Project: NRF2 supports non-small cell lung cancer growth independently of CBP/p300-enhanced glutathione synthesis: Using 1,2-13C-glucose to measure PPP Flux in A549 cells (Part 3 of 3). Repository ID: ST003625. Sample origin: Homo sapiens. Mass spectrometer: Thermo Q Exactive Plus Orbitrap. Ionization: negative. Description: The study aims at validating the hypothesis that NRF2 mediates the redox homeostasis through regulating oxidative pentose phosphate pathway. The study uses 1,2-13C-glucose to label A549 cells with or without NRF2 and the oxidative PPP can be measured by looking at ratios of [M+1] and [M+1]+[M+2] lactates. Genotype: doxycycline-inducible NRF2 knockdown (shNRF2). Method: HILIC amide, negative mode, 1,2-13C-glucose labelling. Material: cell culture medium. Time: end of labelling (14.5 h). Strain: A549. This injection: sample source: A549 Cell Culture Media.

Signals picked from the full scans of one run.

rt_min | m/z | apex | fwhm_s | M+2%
4.43 | 162.893 | 1.4e5 | 11 | -
4.43 | 184.052 | 1.3e5 | 4 | -
4.43 | 202.026 | 1.0e5 | 4 | -
4.43 | 240.043 | 8.7e4 | 5 | -
4.43 | 178.842 | 8.5e4 | 9 | -
4.43 | 205.013 | 4.0e5 | 5 | -
4.43 | 212.995 | 2.2e5 | 3 | -
4.43 | 129.026 | 1.1e5 | 3 | -
4.43 | 82.258 | 8.7e4 | 5 | -
4.43 | 218.963 | 8.2e4 | 8 | -
4.44 | 371.058 | 1.0e6 | 6 | -
4.44 | 106.040 | 6.7e5 | 3 | -
4.44 | 116.932 | 2.4e5 | 2 | -
4.44 | 66.017 | 1.3e5 | 4 | -
4.44 | 160.937 | 9.7e4 | 3 | -
4.44 | 97.039 | 9.4e4 | 6 | -
4.44 | 335.039 | 8.4e4 | 3 | -
4.44 | 213.974 | 2.1e5 | 5 | -
4.44 | 278.293 | 1.4e5 | 6 | -
4.44 | 381.882 | 2.0e5 | 29 | -
4.44 | 557.091 | 1.8e5 | 7 | -
4.44 | 197.060 | 1.7e5 | 4 | -
4.44 | 121.024 | 1.7e5 | 4 | -
4.44 | 130.991 | 1.1e5 | 7 | -
4.44 | 216.004 | 1.1e5 | 4 | -
4.44 | 328.071 | 8.2e4 | 13 | -
4.45 | 314.930 | 5.4e5 | 58 | -
4.45 | 116.933 | 3.9e5 | 2 | -
4.45 | 378.386 | 3.8e5 | 4 | -
4.45 | 125.899 | 1.8e5 | 3 | -
4.45 | 175.503 | 1.3e5 | 5 | -
4.45 | 248.846 | 1.2e5 | 5 | -
4.45 | 169.877 | 3.0e5 | 9 | -
4.45 | 164.005 | 1.7e5 | 4 | -
4.45 | 237.030 | 1.3e5 | 1 | -
4.45 | 234.958 | 1.3e5 | 5 | -
4.45 | 327.087 | 9.5e4 | 3 | -
4.45 | 142.943 | 9.2e4 | 18 | -
4.45 | 132.056 | 9.2e4 | 2 | -
4.45 | 142.071 | 8.9e4 | 4 | -
